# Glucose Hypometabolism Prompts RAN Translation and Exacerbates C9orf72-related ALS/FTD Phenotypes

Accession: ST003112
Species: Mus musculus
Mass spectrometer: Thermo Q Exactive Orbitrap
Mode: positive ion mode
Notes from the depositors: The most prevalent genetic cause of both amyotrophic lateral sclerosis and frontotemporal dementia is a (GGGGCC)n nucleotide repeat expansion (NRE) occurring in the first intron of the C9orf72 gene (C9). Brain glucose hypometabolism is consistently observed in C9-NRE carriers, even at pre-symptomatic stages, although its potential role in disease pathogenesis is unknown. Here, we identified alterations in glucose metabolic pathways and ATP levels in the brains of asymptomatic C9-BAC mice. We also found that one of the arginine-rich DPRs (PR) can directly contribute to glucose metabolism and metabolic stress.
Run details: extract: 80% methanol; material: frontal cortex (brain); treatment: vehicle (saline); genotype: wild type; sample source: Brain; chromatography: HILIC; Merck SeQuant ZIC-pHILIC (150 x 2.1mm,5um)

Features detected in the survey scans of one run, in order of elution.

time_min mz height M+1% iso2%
14.06 372.044 3.1e5 10 -
14.06 245.076 1.2e5 - -
14.06 376.999 1.2e5 - -
14.06 567.176 6.2e4 - -
14.06 165.113 4.2e4 - -
14.06 689.062 2.6e4 - -
14.08 195.122 1.4e5 - -
14.08 161.120 5.3e4 - -
14.08 320.107 4.6e4 - -
14.11 714.641 7.6e4 - -
14.11 714.808 5.7e4 - -
14.11 285.068 4.4e4 - -
14.13 779.881 2.8e4 - -
14.15 372.215 7.5e4 - -
14.15 714.724 7.1e4 - -
14.17 168.122 1.4e5 - -
14.17 161.121 8.8e4 - -
14.17 218.149 8.2e4 - -
14.17 72.081 7.9e4 - -
14.17 779.699 4.8e4 - -
14.17 260.171 3.9e4 - -
14.17 161.137 2.9e4 - -
14.19 145.105 1.3e5 - -
14.19 161.135 7.9e4 - -
14.19 313.063 6.9e4 - -
14.19 161.122 6.7e4 - -
14.19 779.608 6.3e4 - -
14.21 249.071 3.4e5 9 -
14.21 291.081 1.6e5 12 -
14.21 162.125 9.6e4 - -
14.21 183.109 8.9e4 - -
14.21 271.052 4.9e4 - -
14.21 714.473 4.7e4 - -
14.23 857.668 3.5e4 - -
14.23 181.096 2.8e4 - -
14.26 145.108 3.4e4 - -
14.26 715.058 2.9e4 - -
14.28 308.019 7.0e4 - -
14.28 487.994 4.1e4 - -
14.30 466.012 1.6e5 12 -
14.32 714.557 7.6e4 - -
14.32 152.056 6.6e4 - -
14.32 779.516 4.6e4 - -
14.34 606.082 3.6e5 18 5
14.34 151.096 2.7e5 - -
14.34 131.081 8.6e4 - -
14.34 259.020 7.2e4 - -
14.34 628.064 4.1e4 - -
14.34 270.147 3.9e4 - -
14.39 519.177 4.3e4 - -
14.39 163.125 3.7e4 - -
14.41 355.055 6.4e4 - -
14.41 294.057 5.5e4 - -
14.43 360.011 9.2e4 - -
14.43 277.031 8.3e4 - -
14.43 124.039 6.7e4 - -
14.45 194.048 6.7e4 - -
14.45 251.069 3.1e4 - -
14.45 308.071 2.7e4 - -
14.47 142.938 7.4e4 - -
14.47 183.964 6.5e4 - -
14.50 164.920 3.4e4 - -
14.54 295.058 6.3e4 - -
14.54 248.075 3.4e4 - -
14.56 689.118 6.4e4 29 -
14.63 325.159 4.4e4 - -
14.67 174.123 6.1e4 - -
14.70 527.032 1.2e5 - -
14.70 365.048 2.5e4 - -
14.72 406.144 7.9e4 - -
14.76 147.105 7.7e4 - -
14.76 153.102 3.3e4 - -
14.78 246.155 2.9e4 - -
14.80 360.067 2.5e5 10 -
14.80 232.164 1.7e5 - -
14.80 112.075 4.6e4 - -
14.80 163.139 3.6e4 - -
14.83 84.080 1.5e5 - -
14.83 191.076 1.1e5 - -
14.83 291.112 2.9e4 - -
14.85 358.199 3.5e5 12 -
14.85 129.102 1.9e5 8 -
14.85 222.054 1.7e5 - -
14.85 212.084 2.5e4 - -
14.87 169.094 1.2e5 - -
14.87 199.038 2.7e4 - -
14.87 182.031 2.6e4 - -
14.89 147.117 1.1e5 - -
14.89 241.049 9.1e4 - -
14.89 147.120 7.2e4 - -
14.91 131.089 2.0e5 - -
14.91 200.022 3.5e4 - -
14.91 210.060 2.6e4 - -
14.93 181.028 3.7e5 - -
14.93 236.997 2.0e5 7 -
14.93 147.106 1.3e5 - -
14.93 361.120 3.6e4 - -
14.93 140.001 3.4e4 - -
14.93 316.050 3.4e4 - -
14.93 147.102 3.2e4 - -
